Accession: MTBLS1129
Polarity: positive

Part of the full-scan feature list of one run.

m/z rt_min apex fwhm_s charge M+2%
304.654 6.15 9.0e3 3 - -
546.355 6.15 6.5e3 3 1 -
592.338 6.16 7.3e3 2 1 -
286.310 6.16 7.3e3 3 1 -
268.301 6.16 3.9e3 2 - -
494.792 6.16 3.9e3 3 - -
279.233 6.16 1.3e4 3 - -
592.331 6.16 6.1e3 3 - -
105.111 6.16 4.5e3 5 - -
457.201 6.16 4.1e3 3 1 -
603.298 6.17 2.4e4 3 - -
597.282 6.17 2.3e4 3 1 5
518.554 6.17 2.2e4 2 - -
459.246 6.17 1.5e4 2 1 -
496.859 6.17 1.3e4 2 1 -
301.634 6.17 1.2e4 3 2 -
564.313 6.17 9.4e3 3 1 -
295.192 6.17 5.9e3 3 - -
586.306 6.17 5.8e3 3 1 -
318.120 6.17 5.5e3 3 - -
507.325 6.17 5.5e3 3 2 -
269.163 6.17 5.3e3 3 - -
502.345 6.17 4.2e3 2 1 -
167.549 6.17 3.6e3 11 - -
618.246 6.17 3.5e3 3 - -
250.627 6.17 3.1e3 3 - -
240.099 6.17 2.2e4 3 - -
276.654 6.17 1.9e4 3 2 -
336.219 6.17 1.6e4 3 1 -
478.326 6.17 1.6e4 3 1 -
280.170 6.17 1.1e4 3 2 -
598.277 6.17 6.1e3 2 1 -
318.621 6.17 5.9e3 4 - -
259.658 6.17 5.7e3 2 2 -
665.260 6.17 4.5e3 3 - -
356.529 6.17 3.9e3 3 3 -
557.799 6.17 3.7e3 3 2 -
374.189 6.17 3.7e3 3 2 -
340.320 6.18 7.3e3 4 1 12
354.229 6.18 3.9e3 2 - -
147.035 6.21 3.1e3 6 - -
337.275 6.22 3.6e3 4 1 -
259.631 6.22 3.5e3 3 - -
229.139 6.22 3.4e3 3 - -
217.104 6.22 3.4e3 7 - -
332.329 6.23 1.2e4 3 1 -
184.003 6.23 9.0e3 3 - -
414.335 6.23 3.7e3 3 - -
272.933 6.23 6.1e3 3 - -
99.513 6.23 5.1e3 52 - -
125.087 6.23 3.7e3 2 - -
61.008 6.24 6.6e3 112 - -
303.231 6.24 5.0e3 3 1 -
184.984 6.24 3.6e3 41 - -
282.903 6.24 3.4e3 3 - -
504.308 6.24 1.2e4 3 - -
140.999 6.24 9.5e3 107 - -
165.988 6.24 4.4e3 4 - -
796.538 6.25 1.1e4 3 1 -
239.966 6.25 6.7e3 2 - -
225.911 6.25 4.4e3 17 - -
642.365 6.25 3.7e3 7 1 -
292.653 6.26 2.1e4 3 2 -
90.507 6.26 1.2e4 56 - -
642.357 6.26 3.7e3 4 1 -
757.470 6.26 1.2e4 4 1 -
600.350 6.26 8.7e3 3 1 -
91.505 6.26 5.3e3 47 - -
758.468 6.27 4.4e3 3 - -
577.215 6.27 3.3e3 2 - -
401.285 6.27 3.1e3 3 - -
538.244 6.27 1.9e4 2 1 -
336.310 6.27 1.6e4 2 1 -
151.096 6.27 9.7e3 2 - -
555.236 6.27 9.5e3 2 1 -
247.633 6.27 8.1e3 3 - -
329.209 6.27 8.0e3 3 - -
560.225 6.27 6.1e3 2 - -
365.134 6.27 6.0e3 3 - -
467.209 6.27 5.9e3 3 - -
375.206 6.27 5.7e3 3 1 -
380.335 6.27 5.7e3 3 - -
782.564 6.27 5.2e3 2 - -
274.602 6.27 4.8e3 2 - -
622.200 6.27 4.1e3 2 - -
165.103 6.27 4.1e3 2 - -
297.604 6.27 3.7e3 2 - -
561.146 6.27 3.5e3 2 - -
490.222 6.28 2.2e4 2 1 -
492.742 6.28 9.7e3 2 - -
288.600 6.28 9.0e3 2 - -
510.213 6.28 7.8e3 3 - -
465.277 6.28 7.7e3 2 2 -
484.253 6.28 7.5e3 2 2 -
718.880 6.28 5.3e3 2 2 -
353.163 6.28 4.3e3 2 - -
512.209 6.28 3.3e3 2 - -
276.126 6.28 3.2e3 2 - -
603.298 6.28 2.0e4 2 1 -
282.281 6.28 1.7e4 3 - -
